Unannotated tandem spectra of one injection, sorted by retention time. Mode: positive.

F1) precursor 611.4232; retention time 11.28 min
```
mass: 115.114, int: 4;
mass: 173.152, int: 6;
mass: 255.232, int: 8;
mass: 283.265, int: 10;
mass: 611.423, int: 100
```

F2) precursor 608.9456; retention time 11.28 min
```
mass: 117.090, int: 30;
mass: 173.153, int: 100;
mass: 255.230, int: 33;
mass: 283.267, int: 51
```

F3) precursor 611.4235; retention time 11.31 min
```
mass: 255.230, int: 6;
mass: 283.262, int: 11;
mass: 429.285, int: 3;
mass: 611.423, int: 100
```

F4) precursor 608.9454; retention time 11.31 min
```
mass: 173.155, int: 100;
mass: 255.236, int: 50;
mass: 429.284, int: 46
```

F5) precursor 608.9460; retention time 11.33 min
```
mass: 173.154, int: 100;
mass: 283.268, int: 84
```

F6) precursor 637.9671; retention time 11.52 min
```
mass: 173.154, int: 61;
mass: 255.231, int: 20;
mass: 281.249, int: 32;
mass: 283.265, int: 100;
mass: 311.295, int: 27;
mass: 369.257, int: 24
```

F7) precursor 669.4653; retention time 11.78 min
```
mass: 115.114, int: 4;
mass: 173.154, int: 2;
mass: 231.199, int: 3;
mass: 283.262, int: 3;
mass: 311.295, int: 53;
mass: 312.298, int: 19;
mass: 313.297, int: 3;
mass: 666.636, int: 12;
mass: 667.642, int: 6;
mass: 669.465, int: 100
```

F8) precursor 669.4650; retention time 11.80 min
```
mass: 115.111, int: 2;
mass: 173.153, int: 5;
mass: 174.160, int: 2;
mass: 311.295, int: 38;
mass: 312.299, int: 11;
mass: 313.302, int: 2;
mass: 666.640, int: 10;
mass: 667.644, int: 6;
mass: 669.464, int: 100
```

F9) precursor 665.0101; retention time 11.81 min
```
mass: 115.111, int: 5;
mass: 173.154, int: 15;
mass: 231.191, int: 5;
mass: 233.177, int: 5;
mass: 309.277, int: 6;
mass: 311.295, int: 100;
mass: 312.299, int: 18
```

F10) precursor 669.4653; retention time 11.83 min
```
mass: 173.153, int: 3;
mass: 311.295, int: 35;
mass: 312.300, int: 15;
mass: 371.239, int: 3;
mass: 389.243, int: 3;
mass: 666.643, int: 11;
mass: 667.639, int: 7;
mass: 669.465, int: 100
```

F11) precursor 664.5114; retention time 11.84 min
```
mass: 173.154, int: 12;
mass: 311.295, int: 100;
mass: 312.297, int: 11
```

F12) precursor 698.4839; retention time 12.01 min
```
mass: 173.154, int: 5;
mass: 698.486, int: 100
```

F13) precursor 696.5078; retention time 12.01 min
```
mass: 173.152, int: 100
```

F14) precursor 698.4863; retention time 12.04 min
```
mass: 173.154, int: 7;
mass: 231.195, int: 4;
mass: 698.485, int: 100
```

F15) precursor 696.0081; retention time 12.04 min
```
mass: 115.113, int: 49;
mass: 117.091, int: 23;
mass: 173.155, int: 100;
mass: 185.135, int: 25;
mass: 231.198, int: 29;
mass: 309.275, int: 30;
mass: 339.323, int: 23
```

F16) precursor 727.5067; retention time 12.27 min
```
mass: 173.154, int: 7;
mass: 727.504, int: 100
```

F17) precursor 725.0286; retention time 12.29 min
```
mass: 115.113, int: 24;
mass: 173.155, int: 100;
mass: 214.161, int: 33;
mass: 231.195, int: 25;
mass: 429.276, int: 27
```

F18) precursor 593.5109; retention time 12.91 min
```
mass: 593.439, int: 5;
mass: 593.511, int: 100
```

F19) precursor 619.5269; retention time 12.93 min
```
mass: 227.202, int: 10;
mass: 619.526, int: 100
```

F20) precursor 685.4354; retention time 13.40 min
```
mass: 685.435, int: 100
```

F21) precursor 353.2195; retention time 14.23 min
```
mass: 124.087, int: 18;
mass: 148.087, int: 60;
mass: 230.140, int: 100;
mass: 231.144, int: 14;
mass: 271.169, int: 5
```

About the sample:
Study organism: Homo sapiens
Instrument: maXis
This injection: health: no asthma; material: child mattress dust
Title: Mattress Dust
